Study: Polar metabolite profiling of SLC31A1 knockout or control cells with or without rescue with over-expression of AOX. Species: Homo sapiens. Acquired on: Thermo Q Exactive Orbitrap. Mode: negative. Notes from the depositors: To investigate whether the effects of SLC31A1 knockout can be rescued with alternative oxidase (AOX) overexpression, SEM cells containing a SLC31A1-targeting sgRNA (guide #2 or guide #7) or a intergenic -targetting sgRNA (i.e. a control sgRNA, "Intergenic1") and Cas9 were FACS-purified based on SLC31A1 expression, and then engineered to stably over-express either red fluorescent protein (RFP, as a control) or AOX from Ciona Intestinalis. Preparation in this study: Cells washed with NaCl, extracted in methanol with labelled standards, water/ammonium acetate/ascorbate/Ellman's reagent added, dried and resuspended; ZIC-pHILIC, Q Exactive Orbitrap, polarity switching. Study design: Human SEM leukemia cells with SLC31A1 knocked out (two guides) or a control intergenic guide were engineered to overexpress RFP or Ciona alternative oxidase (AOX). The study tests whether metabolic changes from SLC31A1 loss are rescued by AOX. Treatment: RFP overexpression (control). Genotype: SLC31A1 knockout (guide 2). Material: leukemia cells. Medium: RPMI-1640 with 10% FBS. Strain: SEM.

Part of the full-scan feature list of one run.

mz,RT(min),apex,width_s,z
260.988,4.66,2.4e7,106,-
257.996,4.66,1.9e7,100,-
203.995,4.66,7.7e6,99,-
175.010,4.66,6.5e6,87,-
134.007,4.66,3.6e6,78,-
200.013,4.66,2.9e6,65,-
258.099,4.66,2.7e6,9,-
154.003,4.66,2.7e6,7,-
215.988,4.66,2.6e6,19,-
234.985,4.66,1.8e6,17,-
350.976,4.68,1.4e8,106,-
303.975,4.68,4.5e7,103,-
232.974,4.68,1.6e7,95,-
352.971,4.68,1.3e7,96,-
198.990,4.68,9.7e6,102,-
153.992,4.68,8.9e6,12,-
151.981,4.68,7.7e6,31,-
306.967,4.68,4.5e6,6,-
138.989,4.68,4.3e6,7,-
307.004,4.68,3.9e6,10,-
275.013,4.68,1.9e6,18,-
277.995,4.71,4.5e6,86,-
112.987,4.71,2.3e6,19,-
395.186,4.71,2.0e6,7,-
175.486,4.73,3.1e6,10,-
202.987,4.73,2.6e6,66,-
395.020,4.75,1.1e7,41,-
395.169,4.75,3.2e6,10,-
258.090,4.75,6.1e6,13,-
123.994,4.75,5.0e6,107,-
226.009,4.75,4.6e6,40,-
198.014,4.75,1.6e6,9,-
153.997,4.78,3.8e8,103,-
199.010,4.78,1.8e7,104,-
394.987,4.78,7.2e6,15,-
258.000,4.78,6.4e6,7,-
217.987,4.78,6.3e6,96,-
307.003,4.78,4.1e6,7,-
321.985,4.78,3.2e6,25,-
307.023,4.80,2.9e6,103,-
231.990,4.80,2.4e7,102,-
200.018,4.80,2.3e7,103,-
123.999,4.80,9.9e6,43,-
245.982,4.80,6.5e6,91,-
199.983,4.80,6.1e6,88,-
106.996,4.80,5.7e6,27,-
138.990,4.80,4.6e6,13,-
87.996,4.80,4.3e6,10,-
154.996,4.80,2.5e6,19,-
308.981,4.82,4.8e7,97,-
260.993,4.83,3.4e7,100,1
139.985,4.83,3.6e6,59,-
306.986,4.85,5.8e8,100,-
258.985,4.85,3.7e8,103,-
259.984,4.85,2.8e8,102,-
275.980,4.85,5.3e7,102,-
227.005,4.85,1.7e7,97,-
394.945,4.85,1.6e7,85,-
394.993,4.85,1.3e7,25,-
274.980,4.85,8.2e6,102,-
107.991,4.85,7.7e6,44,-
205.974,4.85,2.8e6,22,-
427.941,4.85,1.6e6,7,-
276.988,4.87,3.1e7,85,-
257.945,4.87,3.6e6,69,-
394.762,4.87,3.1e6,11,-
261.213,4.87,3.1e6,102,-
790.943,4.88,3.4e8,66,1
87.885,4.88,1.6e7,63,-
309.985,4.88,7.5e6,79,-
87.884,4.88,5.2e6,65,-
108.003,4.88,2.1e6,15,-
88.106,4.88,1.7e6,15,-
215.995,4.90,5.8e6,96,-
306.971,4.90,3.8e6,7,-
164.018,4.90,3.8e6,66,-
395.169,4.90,3.2e6,6,-
302.015,4.90,1.6e6,13,-
257.865,4.92,2.6e6,9,-
197.987,4.93,1.2e8,106,-
169.992,4.93,1.1e8,107,1
122.991,4.93,6.1e7,28,-
94.996,4.93,5.7e6,21,-
307.989,4.95,7.2e7,97,-
257.982,4.95,2.7e9,103,-
394.966,4.95,2.2e9,98,1
229.987,4.95,3.1e8,102,1
216.979,4.95,6.8e6,99,-
304.978,4.95,6.8e6,103,-
171.015,4.95,5.7e6,93,-
98.743,4.95,4.6e6,97,-
215.988,4.95,2.6e6,12,-
168.046,4.95,2.5e6,24,-
88.107,4.95,1.9e6,16,-
307.015,4.97,2.2e6,37,-
261.980,4.98,2.3e7,100,-
794.940,4.98,8.3e6,63,1
230.982,4.98,8.1e6,33,-
171.988,4.98,6.8e6,41,-
398.958,4.98,5.6e6,29,-
262.988,4.98,3.5e6,27,-
395.036,5.00,5.1e6,10,-
258.018,5.00,3.9e6,21,-
174.984,5.00,1.7e7,104,2
233.982,5.00,1.1e7,99,-
189.992,5.00,1.6e6,6,-
205.987,5.02,1.1e7,97,-
257.868,5.02,5.0e6,6,-
261.974,5.02,3.8e6,6,-
306.957,5.04,2.7e6,24,-
259.978,5.05,2.4e8,104,-
152.989,5.05,2.0e8,113,1
138.020,5.05,3.0e7,116,-
213.992,5.05,2.5e7,102,1
242.982,5.05,1.9e7,97,-
155.993,5.05,1.8e7,91,-
140.982,5.05,1.8e7,35,-
123.999,5.05,1.0e7,24,-
201.992,5.05,7.3e6,103,-
154.963,5.05,5.2e6,7,-
214.987,5.05,4.3e6,60,-
174.002,5.05,3.6e6,49,-
307.002,5.05,3.5e6,9,-
225.997,5.05,3.5e6,28,-
138.986,5.07,3.7e8,106,-
258.977,5.07,9.0e6,4,-
258.000,5.07,7.4e6,10,-
177.979,5.07,3.9e6,15,-
164.989,5.07,3.1e6,15,-
353.975,5.07,2.4e6,6,-
258.027,5.07,2.3e6,34,-
122.993,5.07,1.7e6,7,-
394.993,5.10,1.1e7,10,-
257.871,5.10,6.2e6,11,-
258.089,5.10,5.3e6,7,-
306.967,5.10,3.9e6,7,-
108.004,5.10,2.4e6,10,-
257.993,5.12,1.6e7,13,-
226.009,5.12,3.7e6,11,-
201.021,5.12,3.5e6,93,-
262.984,5.12,2.7e6,11,-
201.002,5.12,1.7e6,9,-
258.010,5.17,7.7e6,9,-
153.993,5.17,8.1e6,7,-
212.018,5.17,1.8e6,12,-
198.015,5.20,5.6e6,21,-
759.975,5.20,2.3e6,7,-
153.989,5.20,1.9e6,10,-
228.013,5.22,2.4e7,22,1
89.024,5.22,1.7e7,6,-
269.039,5.22,8.9e6,12,1
272.002,5.22,7.6e6,11,1
245.015,5.22,3.8e6,13,-
398.968,5.22,2.9e6,7,-
275.013,5.25,1.8e7,15,-
362.993,5.25,1.4e7,21,1
758.972,5.25,5.4e6,15,-
151.981,5.25,3.9e6,38,-
135.057,5.27,2.2e6,15,-
276.016,5.29,2.0e6,17,-
80.965,5.30,3.4e6,15,-
94.981,5.30,2.4e6,29,-
89.024,5.37,2.8e7,10,-
110.991,5.39,1.2e7,22,1
395.000,5.39,2.2e6,12,-
258.089,5.39,2.1e6,7,-
258.010,5.46,2.6e6,16,-
395.036,5.49,1.7e6,7,-
129.019,5.52,4.1e6,21,-
111.009,5.61,2.1e6,12,-
177.041,5.66,3.5e6,21,-
141.019,5.66,1.6e6,15,-
130.087,5.69,3.6e6,28,-
257.970,5.69,3.0e6,10,-
123.999,5.69,2.6e6,55,-
258.010,5.71,1.9e6,12,-
191.020,5.71,1.9e6,43,-
142.999,5.74,3.9e6,12,-
99.009,5.74,3.2e6,37,-
395.000,5.74,2.1e6,26,-
129.019,5.76,7.7e6,15,1
111.009,5.79,2.8e6,31,-
190.036,5.79,2.4e6,34,-
394.931,5.79,2.1e6,32,-
153.992,5.79,1.8e6,10,-
89.024,5.86,2.9e7,69,-
233.031,5.86,2.9e6,32,-
112.988,5.86,2.3e6,31,-
142.999,5.88,4.2e6,22,-
394.987,5.93,2.5e6,6,-
427.941,6.12,1.8e6,78,-
139.989,6.13,2.6e6,6,-
257.996,6.15,1.8e6,16,-
395.000,6.20,1.6e6,27,-
122.991,6.28,6.0e6,13,-
394.987,6.33,2.4e6,7,-
394.931,6.43,1.7e6,28,-
395.948,6.49,1.7e6,10,-
173.009,6.80,6.3e6,87,-
128.035,6.82,2.8e7,16,1
